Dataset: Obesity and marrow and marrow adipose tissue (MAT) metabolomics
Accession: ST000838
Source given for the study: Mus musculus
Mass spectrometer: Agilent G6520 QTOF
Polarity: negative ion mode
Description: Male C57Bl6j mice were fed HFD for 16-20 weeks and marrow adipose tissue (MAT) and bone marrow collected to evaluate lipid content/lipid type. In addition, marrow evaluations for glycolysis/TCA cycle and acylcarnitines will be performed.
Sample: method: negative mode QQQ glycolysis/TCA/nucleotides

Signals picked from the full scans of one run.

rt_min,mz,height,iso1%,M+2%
18.60,284.269,1.0e3,-,-
18.67,313.053,1.1e3,32,-
18.68,490.282,9.2e2,-,-
18.72,249.975,1.7e3,-,-
18.75,174.955,1.1e3,-,-
18.78,530.322,1.1e3,-,-
18.80,59.015,3.0e3,-,-
18.80,489.280,2.9e3,-,-
18.80,365.891,1.2e3,-,-
18.82,286.913,1.4e4,19,-
18.83,473.269,1.1e3,-,-
18.90,346.878,1.7e3,-,-
18.91,210.932,3.8e3,-,-
18.91,348.879,1.1e3,-,-
18.96,281.249,1.9e3,-,-
18.98,290.905,9.5e2,-,-
19.03,504.293,1.1e3,-,-
19.06,501.266,1.2e3,48,-
19.08,59.014,2.6e3,-,-
19.10,346.880,1.4e3,-,-
19.11,463.268,2.0e3,-,-
19.11,268.902,1.7e3,-,-
19.11,348.877,1.1e3,-,-
19.18,530.321,1.1e3,-,-
19.20,249.976,1.7e3,-,-
19.25,59.014,1.9e3,-,-
19.25,504.301,9.4e2,-,-
19.30,174.953,2.0e3,-,-
19.30,504.291,9.2e2,-,-
19.31,268.903,1.6e3,-,-
19.40,234.923,3.8e3,-,-
19.43,134.894,2.0e3,-,-
19.43,272.884,1.2e3,-,-
19.45,194.907,1.7e3,-,-
19.45,352.859,1.4e3,-,-
19.45,346.878,1.3e3,-,-
19.45,490.282,1.2e3,-,-
19.45,513.298,9.9e2,-,-
19.46,504.293,9.7e2,-,-
19.49,433.297,1.7e3,-,-
19.53,59.014,3.0e3,-,-
19.53,294.890,1.3e3,-,-
19.58,313.064,1.5e3,-,-
19.59,291.085,9.9e3,14,-
19.59,505.281,9.9e2,-,-
19.66,209.935,1.1e3,-,-
19.66,345.090,1.1e3,-,-
19.68,364.890,4.6e3,-,-
19.69,504.297,9.8e2,-,-
19.71,407.281,1.5e3,-,-
19.76,293.892,1.2e3,-,-
19.76,290.908,1.1e3,-,-
19.76,505.286,9.5e2,-,-
19.78,346.877,1.4e3,-,-
19.79,311.905,1.5e3,-,-
19.79,195.811,1.3e3,-,-
19.79,337.900,1.2e3,-,-
19.81,444.242,1.3e3,-,-
19.81,256.238,1.1e3,-,-
19.84,503.278,2.1e3,-,-
19.86,407.281,1.2e3,-,-
19.88,407.284,1.6e3,-,-
19.89,366.888,2.6e3,-,-
19.91,504.302,1.0e3,-,-
19.93,442.868,9.8e2,-,-
19.94,488.285,1.8e3,-,-
19.94,462.271,1.5e3,-,-
19.94,294.891,1.0e3,-,-
19.96,197.808,1.7e3,-,-
19.96,352.860,1.2e3,-,-
19.98,208.935,8.5e3,-,-
19.98,268.902,1.3e3,-,-
19.99,310.903,4.3e3,-,-
20.01,487.285,5.4e3,-,-
20.01,289.911,1.4e3,-,-
20.04,473.268,1.0e3,-,-
20.06,339.035,1.1e3,-,-
20.06,348.874,1.0e3,-,-
20.08,160.843,3.4e3,-,-
20.08,170.834,3.1e3,-,-
20.08,172.833,2.3e3,-,-
20.08,168.837,2.1e3,-,-
20.08,257.936,1.9e3,-,-
20.08,59.014,1.7e3,-,-
20.08,174.828,1.5e3,-,-
20.08,345.093,1.1e3,-,-
20.08,164.837,1.0e3,-,-
20.08,168.991,9.3e2,-,-
20.09,128.036,2.8e3,-,-
20.12,162.839,3.1e3,-,-
20.17,504.296,9.9e2,-,-
20.26,291.093,9.9e2,-,-
20.31,268.901,1.1e3,-,-
20.37,330.921,1.2e3,-,-
20.37,505.283,1.1e3,-,-
20.39,501.269,1.3e3,-,-
20.41,59.015,2.2e3,-,-
20.41,311.906,1.3e3,-,-
20.41,407.285,1.1e3,-,-
20.42,461.270,4.7e3,-,-
